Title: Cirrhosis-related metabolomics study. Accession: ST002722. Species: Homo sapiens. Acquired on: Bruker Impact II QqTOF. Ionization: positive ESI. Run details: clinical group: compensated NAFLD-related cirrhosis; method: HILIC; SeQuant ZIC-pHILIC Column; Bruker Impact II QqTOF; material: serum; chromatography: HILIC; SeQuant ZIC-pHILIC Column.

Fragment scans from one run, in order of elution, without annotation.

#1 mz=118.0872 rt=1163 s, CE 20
[118.0859,100]

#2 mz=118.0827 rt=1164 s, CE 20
[118.0857,100]

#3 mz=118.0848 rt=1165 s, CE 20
[118.0865,100]

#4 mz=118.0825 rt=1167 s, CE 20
[118.0862,100]

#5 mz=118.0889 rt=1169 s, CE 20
[118.0859,100]

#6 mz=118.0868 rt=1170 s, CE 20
[118.0860,100]

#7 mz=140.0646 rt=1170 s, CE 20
[83.0213,100]

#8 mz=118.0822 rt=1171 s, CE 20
[118.0852,100]

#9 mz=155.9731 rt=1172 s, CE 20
[98.9751,100]

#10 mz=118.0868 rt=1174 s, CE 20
[118.0859,100]

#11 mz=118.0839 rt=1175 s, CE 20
[118.0855,100]

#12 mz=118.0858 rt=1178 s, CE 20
[118.0859,100]

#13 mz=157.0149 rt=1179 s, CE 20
[98.9751,100]
[116.9858,47]

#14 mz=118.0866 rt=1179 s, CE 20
[118.0858,100]

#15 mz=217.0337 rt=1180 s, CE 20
[98.9756,100]
[116.9859,52]

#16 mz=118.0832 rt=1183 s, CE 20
[118.0857,100]

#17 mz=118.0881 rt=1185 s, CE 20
[118.0860,100]

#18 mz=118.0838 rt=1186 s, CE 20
[118.0857,100]

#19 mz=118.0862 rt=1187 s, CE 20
[118.0861,100]

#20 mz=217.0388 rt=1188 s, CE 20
[98.9752,100]
[116.9856,48]

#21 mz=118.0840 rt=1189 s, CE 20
[118.0855,100]

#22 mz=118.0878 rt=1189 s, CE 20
[118.0854,100]

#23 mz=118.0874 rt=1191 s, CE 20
[118.0857,100]

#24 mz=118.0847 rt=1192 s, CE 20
[118.0862,100]

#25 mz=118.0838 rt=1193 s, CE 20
[118.0865,100]

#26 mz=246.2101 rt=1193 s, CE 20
[246.2070,100]

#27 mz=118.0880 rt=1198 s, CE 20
[118.0854,100]

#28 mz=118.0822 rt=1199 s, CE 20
[118.0862,100]

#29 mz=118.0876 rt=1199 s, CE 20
[118.0865,100]

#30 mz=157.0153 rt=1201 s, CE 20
[98.9752,100]
[116.9849,51]

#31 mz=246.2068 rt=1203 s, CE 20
[246.2044,100]

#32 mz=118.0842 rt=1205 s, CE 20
[118.0861,100]

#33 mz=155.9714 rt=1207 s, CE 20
[98.9751,100]

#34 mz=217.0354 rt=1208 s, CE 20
[98.9752,100]
[116.9849,37]

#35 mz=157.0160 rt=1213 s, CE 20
[98.9751,100]

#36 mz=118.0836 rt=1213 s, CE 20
[118.0856,100]

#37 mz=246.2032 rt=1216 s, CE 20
[246.2076,100]

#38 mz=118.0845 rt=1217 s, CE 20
[118.0850,100]

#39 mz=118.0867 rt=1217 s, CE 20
[118.0857,100]

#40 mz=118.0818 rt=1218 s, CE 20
[118.0859,100]

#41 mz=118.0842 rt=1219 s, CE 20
[118.0861,100]

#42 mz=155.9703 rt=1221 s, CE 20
[98.9750,100]

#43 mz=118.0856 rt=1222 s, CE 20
[118.0847,100]

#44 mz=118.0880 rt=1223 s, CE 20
[118.0858,100]

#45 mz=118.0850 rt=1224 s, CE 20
[118.0861,100]

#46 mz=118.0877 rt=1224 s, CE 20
[118.0856,100]

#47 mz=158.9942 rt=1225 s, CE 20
[98.9749,100]

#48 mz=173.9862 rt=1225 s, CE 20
[118.0852,100]

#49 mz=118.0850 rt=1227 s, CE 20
[118.0858,100]

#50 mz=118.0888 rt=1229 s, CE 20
[118.0859,100]

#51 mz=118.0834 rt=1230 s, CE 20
[118.0858,100]

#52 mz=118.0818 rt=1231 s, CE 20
[118.0858,100]

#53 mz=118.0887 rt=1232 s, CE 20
[118.0857,100]

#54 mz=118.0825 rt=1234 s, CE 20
[118.0862,100]

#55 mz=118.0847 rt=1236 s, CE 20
[118.0858,100]

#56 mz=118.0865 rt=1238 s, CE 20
[118.0860,100]

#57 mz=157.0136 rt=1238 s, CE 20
[98.9753,100]

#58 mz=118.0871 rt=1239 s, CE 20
[118.0859,100]

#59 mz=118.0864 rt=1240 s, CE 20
[118.0856,100]

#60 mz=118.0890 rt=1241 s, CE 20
[118.0853,100]

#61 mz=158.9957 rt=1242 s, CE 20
[98.9760,100]
[116.9854,68]

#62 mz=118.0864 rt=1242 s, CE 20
[118.0859,100]

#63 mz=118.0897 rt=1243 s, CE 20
[118.0851,100]

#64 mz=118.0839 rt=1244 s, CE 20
[118.0859,100]

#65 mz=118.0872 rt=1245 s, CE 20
[118.0856,100]

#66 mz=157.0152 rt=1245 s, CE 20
[98.9750,100]
[116.9846,52]

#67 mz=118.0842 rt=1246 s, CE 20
[118.0852,100]

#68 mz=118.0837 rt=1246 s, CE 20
[118.0857,100]

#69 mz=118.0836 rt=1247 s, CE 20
[118.0858,100]

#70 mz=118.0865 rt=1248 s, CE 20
[118.0860,100]

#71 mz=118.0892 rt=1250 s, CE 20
[118.0856,100]

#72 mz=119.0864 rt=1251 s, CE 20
[118.0857,100]

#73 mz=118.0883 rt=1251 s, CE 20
[118.0861,100]

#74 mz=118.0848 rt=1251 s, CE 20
[118.0866,100]

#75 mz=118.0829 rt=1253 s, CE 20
[118.0857,100]

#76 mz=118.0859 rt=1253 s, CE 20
[118.0854,100]

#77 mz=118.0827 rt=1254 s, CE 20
[118.0866,100]

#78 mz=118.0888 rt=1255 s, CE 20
[118.0857,100]

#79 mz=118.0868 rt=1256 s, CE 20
[118.0859,100]

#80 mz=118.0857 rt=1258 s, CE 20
[118.0857,100]

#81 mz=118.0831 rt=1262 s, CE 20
[118.0856,100]

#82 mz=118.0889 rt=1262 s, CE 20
[118.0856,100]

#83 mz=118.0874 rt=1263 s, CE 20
[118.0863,100]

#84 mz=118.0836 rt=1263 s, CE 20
[118.0850,100]

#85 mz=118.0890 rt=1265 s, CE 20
[118.0853,100]

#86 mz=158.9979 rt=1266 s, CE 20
[98.9755,100]

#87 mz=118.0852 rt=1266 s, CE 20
[118.0851,100]

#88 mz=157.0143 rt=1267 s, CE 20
[98.9752,100]
[116.9861,40]

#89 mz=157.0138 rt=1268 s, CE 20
[98.9755,100]
[116.9855,38]

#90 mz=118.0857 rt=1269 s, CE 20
[118.0857,100]

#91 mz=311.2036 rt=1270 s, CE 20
[311.1979,100]
